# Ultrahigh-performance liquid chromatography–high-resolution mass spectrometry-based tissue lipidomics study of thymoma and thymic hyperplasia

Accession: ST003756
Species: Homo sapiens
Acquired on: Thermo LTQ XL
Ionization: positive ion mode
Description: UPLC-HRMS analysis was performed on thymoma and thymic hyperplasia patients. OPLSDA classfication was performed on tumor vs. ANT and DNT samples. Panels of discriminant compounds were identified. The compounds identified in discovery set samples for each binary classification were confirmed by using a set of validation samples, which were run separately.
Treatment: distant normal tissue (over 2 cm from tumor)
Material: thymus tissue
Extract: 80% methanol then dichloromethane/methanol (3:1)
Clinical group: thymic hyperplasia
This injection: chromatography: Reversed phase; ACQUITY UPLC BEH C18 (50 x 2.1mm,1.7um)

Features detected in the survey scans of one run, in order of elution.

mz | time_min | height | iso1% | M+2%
430.393 | 5.83 | 3.8e3 | - | -
432.390 | 5.83 | 3.1e3 | - | -
218.060 | 5.83 | 3.0e3 | - | -
718.581 | 5.85 | 9.9e3 | 50 | -
480.550 | 5.87 | 4.1e4 | 20 | -
714.505 | 5.87 | 8.6e3 | 57 | -
236.113 | 5.87 | 5.0e3 | - | -
764.557 | 5.87 | 4.9e3 | 57 | -
178.037 | 5.87 | 3.0e3 | - | -
966.144 | 5.88 | 3.2e3 | - | -
492.549 | 5.90 | 2.1e4 | - | -
110.008 | 5.90 | 2.7e3 | - | -
1194.819 | 5.92 | 2.8e4 | 73 | 29
832.584 | 5.92 | 2.6e4 | 49 | 13
198.275 | 5.92 | 8.5e3 | - | -
161.071 | 5.92 | 5.6e3 | - | -
144.102 | 5.94 | 7.6e3 | - | -
770.568 | 5.94 | 3.1e3 | - | -
485.466 | 5.95 | 9.2e3 | - | -
740.521 | 5.95 | 8.6e3 | 51 | -
429.433 | 5.95 | 4.1e3 | - | -
413.266 | 5.95 | 3.6e3 | - | -
429.395 | 5.99 | 1.2e4 | - | -
858.599 | 5.99 | 3.0e3 | - | -
284.331 | 6.01 | 2.8e3 | - | -
662.587 | 6.01 | 2.7e3 | - | -
510.487 | 6.02 | 1.9e4 | 34 | -
640.587 | 6.02 | 1.7e4 | 41 | -
334.112 | 6.02 | 3.0e3 | - | -
385.338 | 6.06 | 4.7e3 | - | -
703.541 | 6.08 | 5.4e3 | - | -
393.291 | 6.08 | 3.4e3 | - | -
145.017 | 6.08 | 3.0e3 | - | -
371.264 | 6.09 | 4.1e3 | - | -
966.119 | 6.09 | 3.2e3 | - | -
256.176 | 6.11 | 3.3e3 | - | -
773.536 | 6.13 | 6.1e3 | - | -
385.342 | 6.13 | 4.4e3 | - | -
175.896 | 6.13 | 3.0e3 | - | -
666.602 | 6.15 | 7.2e3 | 53 | -
704.602 | 6.15 | 4.4e3 | - | -
480.550 | 6.16 | 3.9e4 | 25 | -
740.557 | 6.16 | 8.6e3 | 52 | -
174.055 | 6.16 | 3.2e3 | - | -
704.549 | 6.16 | 3.2e3 | - | -
168.016 | 6.16 | 2.8e3 | - | -
338.331 | 6.18 | 6.3e3 | - | -
725.555 | 6.18 | 5.2e3 | 48 | -
787.526 | 6.18 | 3.6e3 | - | -
767.577 | 6.18 | 2.9e3 | - | -
862.624 | 6.18 | 2.8e3 | - | -
429.366 | 6.18 | 2.7e3 | - | -
200.144 | 6.20 | 5.7e3 | - | -
338.320 | 6.20 | 3.0e3 | - | -
581.560 | 6.22 | 7.8e3 | - | -
764.521 | 6.23 | 1.0e4 | 63 | -
766.572 | 6.23 | 5.4e3 | - | -
161.071 | 6.23 | 4.4e3 | - | -
307.055 | 6.23 | 3.1e3 | - | -
518.491 | 6.23 | 3.0e3 | - | -
716.566 | 6.25 | 9.4e3 | 35 | -
229.199 | 6.25 | 2.7e3 | - | -
218.139 | 6.27 | 7.6e3 | - | -
429.375 | 6.27 | 6.8e3 | - | -
429.396 | 6.29 | 1.0e4 | - | -
100.075 | 6.29 | 3.6e3 | - | -
385.361 | 6.29 | 2.9e3 | - | -
197.129 | 6.29 | 2.9e3 | - | -
384.335 | 6.30 | 1.1e4 | - | -
384.337 | 6.30 | 1.0e4 | - | -
429.418 | 6.30 | 9.9e3 | 24 | -
722.511 | 6.32 | 1.3e4 | 41 | -
729.589 | 6.32 | 1.0e4 | 50 | -
782.501 | 6.32 | 4.8e3 | - | -
198.272 | 6.34 | 8.6e3 | - | -
410.761 | 6.36 | 3.5e3 | - | -
790.535 | 6.37 | 5.8e3 | 46 | -
804.550 | 6.37 | 4.5e3 | - | -
171.067 | 6.39 | 3.3e3 | - | -
384.315 | 6.39 | 2.8e3 | - | -
200.137 | 6.41 | 6.6e3 | - | -
809.619 | 6.41 | 3.1e3 | - | -
339.335 | 6.41 | 3.1e3 | - | -
331.340 | 6.41 | 2.7e3 | - | -
748.526 | 6.42 | 8.5e3 | - | -
518.564 | 6.42 | 3.7e3 | - | -
360.362 | 6.42 | 3.3e3 | - | -
782.490 | 6.42 | 2.9e3 | 57 | -
805.554 | 6.42 | 2.9e3 | - | -
384.321 | 6.42 | 2.8e3 | - | -
580.491 | 6.44 | 3.1e3 | - | -
430.397 | 6.44 | 2.7e3 | - | -
429.435 | 6.46 | 3.1e3 | - | -
495.568 | 6.46 | 2.7e3 | - | -
151.096 | 6.48 | 3.4e3 | - | -
128.070 | 6.48 | 2.9e3 | - | -
782.542 | 6.49 | 4.9e3 | - | -
430.421 | 6.49 | 2.7e3 | - | -
225.149 | 6.51 | 6.1e3 | - | -
742.573 | 6.51 | 3.0e3 | - | -
790.572 | 6.53 | 5.0e3 | 51 | -
333.334 | 6.53 | 3.1e3 | - | -
634.540 | 6.54 | 3.4e3 | - | -
606.508 | 6.56 | 1.1e4 | - | -
774.542 | 6.58 | 4.3e3 | 54 | -
835.602 | 6.60 | 1.2e4 | - | -
385.340 | 6.60 | 4.6e3 | - | -
1046.793 | 6.60 | 2.7e3 | - | -
758.641 | 6.61 | 1.1e4 | - | -
758.465 | 6.61 | 5.9e3 | - | -
607.511 | 6.61 | 4.6e3 | - | -
758.498 | 6.63 | 9.9e3 | 46 | -
758.482 | 6.63 | 7.0e3 | - | -
758.370 | 6.63 | 3.8e3 | 148 | -
130.122 | 6.63 | 3.7e3 | - | -
758.385 | 6.63 | 3.6e3 | 163 | -
834.599 | 6.65 | 2.2e4 | - | -
698.511 | 6.65 | 2.0e4 | 41 | -
758.527 | 6.65 | 1.7e4 | 44 | -
384.335 | 6.65 | 9.5e3 | - | -
398.762 | 6.65 | 9.1e3 | 44 | -
874.537 | 6.65 | 9.0e3 | 54 | -
338.327 | 6.65 | 6.5e3 | - | -
842.519 | 6.65 | 6.4e3 | 60 | -
429.422 | 6.65 | 6.0e3 | - | -
540.536 | 6.65 | 5.7e3 | 30 | -
758.657 | 6.65 | 5.5e3 | 73 | -
836.608 | 6.65 | 5.3e3 | - | -
777.543 | 6.65 | 4.2e3 | - | -
279.094 | 6.65 | 3.6e3 | - | -
700.572 | 6.66 | 2.8e4 | 40 | -
780.550 | 6.66 | 2.3e4 | 42 | -
200.138 | 6.66 | 8.3e3 | - | -
759.637 | 6.66 | 7.1e3 | - | -
796.524 | 6.66 | 6.1e3 | - | -
572.441 | 6.66 | 5.3e3 | - | -
942.523 | 6.66 | 3.9e3 | - | -
111.055 | 6.66 | 3.9e3 | - | -
758.271 | 6.66 | 3.6e3 | 99 | -
380.316 | 6.66 | 2.8e3 | - | -
759.541 | 6.68 | 1.4e4 | 28 | -
189.645 | 6.68 | 9.7e3 | - | -
384.364 | 6.68 | 7.2e3 | - | -
675.675 | 6.68 | 5.6e3 | - | -
769.559 | 6.68 | 4.8e3 | - | -
189.896 | 6.68 | 4.4e3 | - | -
914.528 | 6.68 | 4.4e3 | - | -
758.343 | 6.68 | 3.8e3 | 144 | -
151.061 | 6.68 | 3.7e3 | - | -
428.384 | 6.68 | 3.6e3 | - | -
826.542 | 6.68 | 3.6e3 | - | -
748.535 | 6.68 | 3.5e3 | - | -
488.393 | 6.68 | 3.4e3 | - | -
146.117 | 6.68 | 3.0e3 | - | -
758.333 | 6.68 | 3.0e3 | - | -
334.112 | 6.68 | 2.7e3 | - | -
759.613 | 6.70 | 1.3e4 | 24 | -
767.685 | 6.70 | 1.3e4 | 50 | -
429.367 | 6.70 | 6.3e3 | - | -
384.328 | 6.70 | 4.6e3 | - | -
789.667 | 6.70 | 4.5e3 | 71 | -
429.382 | 6.70 | 4.5e3 | - | -
355.368 | 6.70 | 3.9e3 | - | -
758.356 | 6.70 | 3.7e3 | 149 | -
181.101 | 6.70 | 2.9e3 | - | -
724.527 | 6.71 | 1.2e4 | 53 | -
198.274 | 6.71 | 1.1e4 | - | -
758.649 | 6.71 | 9.8e3 | 50 | -
168.123 | 6.71 | 4.9e3 | - | -
966.072 | 6.71 | 4.7e3 | - | -
296.186 | 6.71 | 3.1e3 | - | -
758.797 | 6.71 | 2.9e3 | - | -
758.502 | 6.73 | 1.5e4 | 44 | -
758.634 | 6.73 | 1.5e4 | 47 | -
690.505 | 6.73 | 8.7e3 | 46 | -
784.628 | 6.73 | 4.4e3 | - | -
807.570 | 6.73 | 4.4e3 | - | -
384.322 | 6.73 | 3.8e3 | - | -
307.055 | 6.73 | 2.8e3 | - | -
758.433 | 6.75 | 5.6e3 | - | -
384.367 | 6.75 | 4.6e3 | - | -
212.149 | 6.75 | 3.9e3 | - | -
784.514 | 6.75 | 3.4e3 | - | -
676.679 | 6.75 | 2.7e3 | - | -
200.140 | 6.76 | 7.8e3 | - | -
966.050 | 6.76 | 3.7e3 | - | -
229.199 | 6.76 | 3.4e3 | - | -
724.609 | 6.76 | 3.2e3 | - | -
758.545 | 6.78 | 1.6e4 | - | -
384.336 | 6.78 | 1.1e4 | - | -
785.555 | 6.78 | 3.0e3 | - | -
200.141 | 6.79 | 7.9e3 | - | -
806.566 | 6.79 | 7.3e3 | - | -
800.549 | 6.79 | 4.8e3 | - | -
429.357 | 6.79 | 4.5e3 | - | -
315.447 | 6.79 | 3.0e3 | - | -
756.555 | 6.79 | 2.7e3 | - | -
784.551 | 6.81 | 7.2e3 | 48 | -
411.770 | 6.81 | 2.7e3 | - | -
429.367 | 6.83 | 4.3e3 | - | -
